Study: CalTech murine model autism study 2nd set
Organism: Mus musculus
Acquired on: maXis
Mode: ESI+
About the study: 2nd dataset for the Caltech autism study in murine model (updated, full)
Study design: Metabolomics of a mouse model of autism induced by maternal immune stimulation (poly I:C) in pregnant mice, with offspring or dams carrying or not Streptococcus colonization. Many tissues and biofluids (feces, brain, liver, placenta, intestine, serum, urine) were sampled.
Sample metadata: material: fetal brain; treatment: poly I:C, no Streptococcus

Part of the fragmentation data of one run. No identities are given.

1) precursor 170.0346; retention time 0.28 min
"mass","I"
"124.0836","7"
"128.0134","8"
"152.0254","172"
"153.0230","18"
"154.0201","11"
"170.0346","999"

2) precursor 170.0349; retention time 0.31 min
"mass","I"
"124.0808","79"
"126.0998","24"
"128.0198","51"
"152.0275","141"
"153.0251","43"
"170.0348","999"

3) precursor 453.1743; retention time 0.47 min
"mass","I"
"86.0977","76"
"103.0594","54"
"129.0159","46"
"130.0493","120"
"131.0536","36"
"132.0715","84"
"132.1016","785"
"133.0795","43"
"133.1034","71"
"136.0600","38"
"137.0456","377"
"148.0543","72"
"150.0655","57"
"166.0899","46"
"183.9689","49"
"184.0588","43"
"184.0781","47"
"194.0343","58"
"194.0572","77"
"212.0576","282"
"222.0410","120"
"240.0550","128"
"258.0605","254"
"268.0466","50"
"269.0924","50"
"276.0744","173"
"277.0866","54"
"286.0591","72"
"303.0037","47"
"304.0628","238"
"307.3079","39"
"315.0371","58"
"322.0755","999"
"323.0739","69"
"327.0752","38"
"383.8444","38"

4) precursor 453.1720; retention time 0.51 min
"mass","I"
"84.0455","41"
"86.0959","250"
"87.1028","47"
"102.0544","36"
"132.1029","519"
"133.1063","44"
"137.0465","112"
"138.9988","37"
"148.0617","77"
"166.0550","73"
"174.0423","86"
"176.0357","32"
"194.0472","140"
"212.0571","138"
"222.0413","60"
"240.0499","79"
"258.0587","133"
"269.0799","32"
"276.0743","136"
"286.0556","98"
"304.0689","276"
"305.0518","39"
"322.0767","999"
"323.0747","30"

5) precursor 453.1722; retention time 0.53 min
"mass","I"
"84.0434","34"
"86.0962","210"
"113.0338","33"
"130.0500","108"
"132.0771","47"
"132.1028","701"
"133.1014","35"
"137.0460","163"
"138.0508","39"
"148.0633","31"
"156.0294","70"
"166.0509","45"
"174.0398","45"
"176.0345","71"
"194.0441","177"
"212.0560","170"
"213.0633","32"
"222.0410","92"
"240.0495","81"
"244.0499","52"
"258.0633","127"
"259.0638","46"
"276.0730","138"
"286.0566","88"
"287.0573","33"
"304.0686","309"
"305.0712","39"
"322.0777","999"
"323.0760","89"
"336.0220","31"

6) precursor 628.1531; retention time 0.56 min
"mass","I"
"88.0397","62"
"130.0523","131"
"133.0488","59"
"148.0632","999"
"152.0597","59"
"158.0426","105"
"180.0314","64"
"192.9866","67"
"194.0440","62"
"207.9912","59"
"212.0583","98"
"222.0325","67"
"230.0700","72"
"232.0478","62"
"240.0480","85"
"241.0878","82"
"258.0189","82"
"259.0693","144"
"268.0547","77"
"276.0770","69"
"295.0329","72"
"303.9596","72"
"304.0637","62"
"305.1002","537"
"306.1025","116"
"307.1054","69"
"308.0891","59"
"310.1360","62"
"322.0823","431"
"327.0819","272"
"328.0805","123"
"355.0762","141"
"409.0868","67"
"425.9901","62"
"426.9951","67"
"613.1546","413"

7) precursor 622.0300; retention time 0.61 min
"mass","I"
"137.0501","28"
"146.9715","26"
"149.9467","20"
"166.9822","20"
"204.0759","23"
"204.9784","34"
"228.9717","21"
"244.9346","22"
"246.8477","26"
"247.9342","28"
"267.9439","29"
"271.9354","20"
"271.9698","20"
"281.9391","27"
"289.9382","23"
"290.9225","28"
"309.9463","22"
"331.9688","20"
"346.9427","20"
"349.9677","28"
"351.9616","34"
"357.9241","21"
"382.9213","23"
"393.9748","35"
"397.9528","22"
"413.9787","23"
"457.4603","26"
"458.9755","33"
"473.9678","20"
"475.9962","36"
"476.9297","27"
"477.9948","38"
"540.0066","106"
"542.0148","20"
"558.0198","44"
"622.0288","999"

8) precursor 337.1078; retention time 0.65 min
"mass","I"
"113.9593","966"
"133.0466","999"
"138.0429","666"
"151.0038","999"
"172.0677","700"
"175.0539","666"
"188.0154","766"
"240.9496","600"
"266.9380","533"
"281.9977","866"
"287.1636","766"
"311.9690","933"
"326.9566","733"
"334.9401","600"
"335.1980","733"

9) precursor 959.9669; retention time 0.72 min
"mass","I"
"137.0459","311"
"159.0309","119"
"222.9207","148"
"252.0789","119"
"269.0916","74"
"284.1020","119"
"292.0761","129"
"420.8012","109"
"431.0669","139"
"440.7321","114"
"512.8176","94"
"536.8231","89"
"546.0020","193"
"559.1482","109"
"588.9412","79"
"595.5770","79"
"604.7841","94"
"646.9355","104"
"669.9166","119"
"677.9936","94"
"684.4133","178"
"697.7178","114"
"716.0324","178"
"733.9219","74"
"738.0377","74"
"766.0251","104"
"778.1354","94"
"789.9766","74"
"807.9911","94"
"822.4484","94"
"909.0958","109"
"911.1238","119"
"921.9329","114"
"922.5246","79"
"957.9315","84"
"959.9564","999"

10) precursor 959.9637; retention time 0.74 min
"mass","I"
"152.0551","98"
"271.1141","75"
"307.0409","114"
"367.9892","98"
"385.9985","118"
"453.9533","79"
"496.8698","63"
"498.9036","83"
"556.8127","67"
"560.1783","90"
"561.1044","94"
"562.5082","126"
"569.8989","67"
"599.0322","71"
"612.8126","59"
"677.9625","71"
"688.0460","71"
"708.8995","90"
"734.9470","67"
"760.4493","134"
"827.6387","134"
"830.5053","118"
"845.8013","55"
"869.9724","59"
"887.6904","71"
"896.5687","79"
"908.8030","71"
"913.8621","87"
"922.0052","67"
"939.5921","63"
"959.9647","999"

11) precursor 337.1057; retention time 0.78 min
"mass","I"
"169.1039","50"
"175.0618","72"
"227.9399","69"
"244.9518","66"
"311.0141","55"
"311.9525","52"
"314.9445","52"
"318.1083","80"
"327.6909","127"
"337.1105","999"

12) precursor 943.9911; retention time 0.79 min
"mass","I"
"137.0452","379"
"159.0090","122"
"248.9200","42"
"269.0898","138"
"270.0930","48"
"284.1040","67"
"291.0503","103"
"291.0786","109"
"306.0932","74"
"306.9830","71"
"348.8973","71"
"381.9891","80"
"427.9036","51"
"440.4353","84"
"473.1034","74"
"485.7782","45"
"527.4001","100"
"552.7164","77"
"559.0388","61"
"597.0210","58"
"642.5291","45"
"643.8195","51"
"654.9080","51"
"673.6866","51"
"675.1189","77"
"680.1055","67"
"681.0840","64"
"684.7377","58"
"695.0550","67"
"712.1008","45"
"761.6037","96"
"762.3583","90"
"811.9892","48"
"855.5476","77"
"875.1775","58"
"943.9906","999"

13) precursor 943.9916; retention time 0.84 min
"mass","I"
"137.0455","107"
"152.0566","45"
"269.0862","69"
"291.0749","116"
"359.1406","48"
"389.3012","69"
"396.8516","83"
"404.8185","51"
"446.8694","86"
"537.1715","78"
"546.6107","63"
"554.2558","72"
"559.1105","48"
"619.0488","39"
"620.3364","33"
"642.0805","36"
"687.6849","51"
"691.8027","75"
"712.4586","63"
"721.4727","86"
"761.7571","81"
"763.5225","86"
"784.9700","95"
"788.0406","66"
"815.1651","107"
"817.1080","45"
"829.5250","75"
"857.8593","54"
"926.0496","42"
"943.9912","999"

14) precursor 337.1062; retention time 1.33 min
"mass","I"
"100.1104","95"
"116.9647","99"
"149.0303","132"
"152.0619","77"
"152.9060","51"
"160.9929","70"
"169.2001","48"
"184.8393","80"
"186.0381","66"
"187.0312","102"
"192.9806","66"
"198.9766","77"
"222.9919","113"
"232.9960","121"
"246.0300","84"
"263.9976","99"
"270.9000","84"
"279.1266","220"
"285.0569","66"
"290.8759","110"
"307.2679","146"
"314.9730","238"
"337.1034","999"

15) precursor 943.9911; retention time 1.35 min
"mass","I"
"136.0597","63"
"244.1153","72"
"252.0792","99"
"283.9510","102"
"328.0610","108"
"420.8241","42"
"426.9937","75"
"455.9365","81"
"464.0165","48"
"542.8795","66"
"563.9536","78"
"565.8445","81"
"582.7177","57"
"592.7399","54"
"674.7924","57"
"723.0450","81"
"735.8488","66"
"736.7757","54"
"756.7743","72"
"804.6735","120"
"829.7661","36"
"833.8002","51"
"834.6086","42"
"845.4168","69"
"850.3813","54"
"858.8953","51"
"868.8994","78"
"879.3561","42"
"943.9846","999"

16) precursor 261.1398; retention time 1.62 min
"mass","I"
"84.0428","114"
"86.0970","295"
"125.1202","20"
"130.0523","77"
"130.0773","29"
"132.1025","355"
"133.0899","21"
"142.0489","17"
"143.1147","35"
"144.0870","20"
"150.1047","21"
"159.0614","32"
"160.0252","29"
"161.0971","27"
"168.0558","16"
"171.1119","25"
"175.0867","24"
"182.0565","35"
"187.0879","26"
"191.1250","18"
"195.0878","31"
"198.1082","61"
"199.1225","16"
"212.1070","24"
"215.1027","27"
"216.0668","31"
"216.0939","29"
"237.0270","16"
"243.0867","20"
"243.1411","62"
"244.0940","22"
"244.1203","138"
"245.0945","28"
"247.1341","35"
"259.0973","25"
"261.1399","999"

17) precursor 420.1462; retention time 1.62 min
"mass","I"
"84.0450","113"
"113.0616","81"
"129.1046","92"
"130.0502","153"
"131.0448","122"
"131.0834","51"
"136.0643","76"
"142.0288","89"
"162.0244","106"
"167.0877","73"
"170.0697","58"
"177.0349","589"
"178.9974","55"
"179.0279","60"
"179.0492","96"
"188.0774","287"
"191.1258","55"
"199.1832","81"
"243.0458","52"
"256.0647","57"
"270.1663","52"
"274.0632","64"
"289.0484","110"
"291.0983","60"
"300.0841","55"
"308.0868","113"
"334.2040","54"
"335.2150","70"
"345.1086","124"
"362.1322","52"
"370.1306","52"
"403.1295","73"
"417.4638","80"
"418.1053","57"
"418.2309","116"
"420.1473","999"

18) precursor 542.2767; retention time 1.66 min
"mass","I"
"110.0729","79"
"126.0580","79"
"127.0913","113"
"129.1057","196"
"136.0782","134"
"141.1037","149"
"155.0831","142"
"163.0763","69"
"173.0627","76"
"173.1300","88"
"197.1025","77"
"199.0856","70"
"208.1061","81"
"228.1896","72"
"248.0981","82"
"259.0977","93"
"271.9782","76"
"378.2048","129"
"381.3162","70"
"394.1491","72"
"412.1111","77"
"428.2729","79"
"429.7124","74"
"430.2078","70"
"445.7448","96"
"463.8638","86"
"465.1930","76"
"467.7206","84"
"506.7551","100"
"539.0318","76"
"539.2882","175"
"539.9464","89"
"540.2272","81"
"540.3011","134"
"540.7621","221"
"542.2802","999"

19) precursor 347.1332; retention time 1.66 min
"mass","I"
"76.0397","54"
"86.0030","53"
"86.0985","69"
"123.0328","53"
"129.1037","66"
"130.0484","105"
"136.0652","112"
"140.0195","73"
"142.0325","48"
"152.0451","64"
"155.0894","58"
"170.0801","99"
"177.0314","66"
"179.0540","61"
"207.0403","59"
"215.1439","51"
"216.0559","76"
"223.1077","48"
"225.1506","84"
"237.0677","49"
"238.0620","46"
"240.1288","64"
"243.0416","56"
"243.0863","46"
"246.0644","54"
"285.0840","59"
"301.1761","58"
"308.1701","61"
"310.0905","58"
"322.1106","56"
"329.1884","53"
"337.0843","71"
"341.0951","64"
"345.1243","79"
"345.1696","94"
"347.1330","999"

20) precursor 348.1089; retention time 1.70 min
"mass","I"
"84.0429","493"
"86.0983","774"
"102.0471","408"
"104.0532","577"
"110.0343","352"
"110.0639","619"
"120.0816","745"
"129.1052","999"
"143.0798","520"
"144.0622","408"
"156.0783","380"
"162.0775","366"
"164.0740","493"
"170.0840","971"
"193.0545","394"
"199.1492","380"
"201.1239","633"
"209.0084","408"
"217.1096","619"
"219.1223","450"
"226.0934","436"
"227.1765","731"
"263.1136","366"
"269.0942","366"
"289.1137","380"
"296.0016","366"
"308.0615","352"
"323.0224","380"
"326.1891","605"
"330.1338","394"
"334.0103","493"
"346.0875","690"
"346.1190","436"
"346.2374","520"
"348.1106","690"

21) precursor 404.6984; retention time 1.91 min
"mass","I"
"84.0440","212"
"86.0965","772"
"97.0271","149"
"107.0744","134"
"120.0807","999"
"122.0579","134"
"130.0703","168"
"132.1018","723"
"136.0753","171"
"138.1069","134"
"145.0712","153"
"155.0826","194"
"166.0911","171"
"183.1033","138"
"186.0231","134"
"189.0897","447"
"198.0751","134"
"217.0813","246"
"229.1123","142"
"234.0252","134"
"246.1075","130"
"246.1474","294"
"255.1493","145"
"263.1125","145"
"276.1383","194"
"282.7835","164"
"309.1832","134"
"339.6564","186"
"358.1789","171"
"364.1511","205"
"379.1459","130"
"384.1650","145"
"388.1815","142"
"390.1710","157"
"396.1831","294"
"397.1876","183"

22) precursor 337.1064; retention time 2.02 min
"mass","I"
"76.0378","106"
"88.0207","76"
"113.0638","125"
"118.0839","91"
"146.0242","95"
"148.0645","102"
"151.0737","95"
"162.0167","87"
"171.0784","61"
"176.9041","76"
"178.0731","114"
"179.0490","95"
"180.1050","87"
"186.0255","72"
"187.9971","121"
"189.0195","76"
"205.0951","79"
"206.0620","83"
"208.1048","83"
"210.9231","64"
"216.0329","79"
"267.9894","87"
"275.1712","83"
"277.0867","79"
"290.7685","79"
"293.0981","114"
"318.1141","98"
"329.6882","76"
"335.0784","79"
"335.1491","102"
"337.1046","999"

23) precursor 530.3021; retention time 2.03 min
"mass","I"
"86.0946","237"
"87.0519","263"
"120.0831","489"
"130.0469","216"
"143.1196","836"
"163.1132","174"
"171.1131","862"
"186.1278","205"
"222.1293","221"
"231.0465","252"
"256.1317","205"
"285.1688","583"
"312.1311","184"
"323.2155","210"
"339.1406","258"
"384.2331","562"
"385.1956","226"
"388.6705","184"
"405.1724","252"
"444.7139","174"
"456.7650","174"
"463.9512","168"
"471.9484","174"
"498.0160","168"
"501.9686","179"
"519.2546","184"
"525.2749","205"
"527.1657","310"
"527.2652","279"
"527.6193","200"
"528.3486","263"
"528.7558","337"
"528.7919","174"
"530.3036","999"

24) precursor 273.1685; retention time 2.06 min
"mass","I"
"86.0039","77"
"86.0991","120"
"132.0127","61"
"136.0644","71"
"145.0218","61"
"147.0819","58"
"149.0126","83"
"158.1205","61"
"165.0589","86"
"168.1361","55"
"180.9783","95"
"184.0953","61"
"185.1010","80"
"210.0962","68"
"218.1072","86"
"219.0196","65"
"228.1486","105"
"231.1482","77"
"235.0249","105"
"249.0322","83"
"261.7146","55"
"273.1701","999"

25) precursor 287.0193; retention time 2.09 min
"mass","I"
"92.0507","98"
"93.0519","53"
"108.0453","180"
"156.0119","999"
"157.0153","121"
"158.0095","72"
"285.0220","629"
"285.1317","317"
"287.0184","232"

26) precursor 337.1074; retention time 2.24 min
"mass","I"
"111.9646","542"
"120.0727","713"
"137.0803","799"
"146.0587","599"
"157.1037","599"
"164.0374","571"
"173.9560","771"
"180.1001","827"
"189.9998","656"
"202.9146","514"
"211.0104","342"
"211.0922","742"
"213.2412","771"
"218.1861","713"
"271.0916","485"
"274.1587","685"
"302.1775","342"
"317.0193","799"
"335.1377","371"
"335.1969","999"

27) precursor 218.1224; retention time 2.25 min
"mass","I"
"87.0257","68"
"95.0112","35"
"105.0036","50"
"114.1205","57"
"115.0565","53"
"116.9857","59"
"136.9305","44"
"146.1030","57"
"149.0157","55"
"158.9978","53"
"159.9297","125"
"172.1175","119"
"179.0032","57"
"187.0031","35"
"195.0090","57"
"197.0030","83"
"199.1533","53"
"201.1005","277"
"207.0539","77"
"218.1211","999"

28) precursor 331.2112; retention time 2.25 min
"mass","I"
"85.0312","75"
"109.1005","253"
"117.0708","58"
"127.1100","201"
"129.0675","40"
"129.8280","57"
"145.0446","43"
"148.0435","33"
"149.0571","67"
"151.0498","52"
"158.0124","35"
"159.0374","38"
"165.0751","40"
"177.9695","55"
"194.0590","33"
"197.0908","47"
"211.1655","38"
"223.0183","42"
"224.1954","35"
"230.0888","43"
"245.1325","62"
"252.1915","37"
"256.0130","58"
"259.9861","38"
"260.9453","33"
"261.0715","50"
"265.9054","40"
"291.0253","37"
"294.2496","33"
"309.8815","35"
"311.1302","58"
"329.1148","40"
"329.1561","77"
"329.1985","90"
"329.2325","33"
"331.2092","999"

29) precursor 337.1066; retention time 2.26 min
"mass","I"
"105.0657","86"
"116.0708","57"
"118.0275","38"
"120.0803","78"
"126.1029","73"
"132.1047","84"
"146.0659","51"
"151.0995","86"
"156.0462","57"
"161.0042","40"
"164.0383","70"
"182.9987","95"
"183.0399","132"
"200.0445","84"
"201.0278","57"
"202.0011","89"
"204.1152","62"
"211.0214","116"
"211.1302","100"
"227.0259","46"
"233.0625","38"
"247.9837","78"
"259.0975","103"
"262.1706","38"
"283.0731","46"
"291.0330","54"
"293.0966","62"
"301.0637","40"
"310.9366","51"
"313.2089","43"
"320.2880","51"
"335.1419","111"
"337.1034","999"

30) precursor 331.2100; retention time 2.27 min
"mass","I"
"130.0881","84"
"135.0819","122"
"142.0909","67"
"144.0824","81"
"149.0603","456"
"151.9753","74"
"155.0952","40"
"165.0028","111"
"165.0776","71"
"168.1380","64"
"174.0495","74"
"174.9551","74"
"177.0639","54"
"199.0072","61"
"208.0841","78"
"217.0461","81"
"221.0373","84"
"242.9313","88"
"244.1383","64"
"247.0705","67"
"270.1514","101"
"274.2150","81"
"276.1960","57"
"277.0663","108"
"285.1171","71"
"288.1381","108"
"293.1685","67"
"310.7048","98"
"311.1027","54"
"313.2337","84"
"329.1413","250"
"329.1807","192"
"329.2378","81"
"331.2110","999"
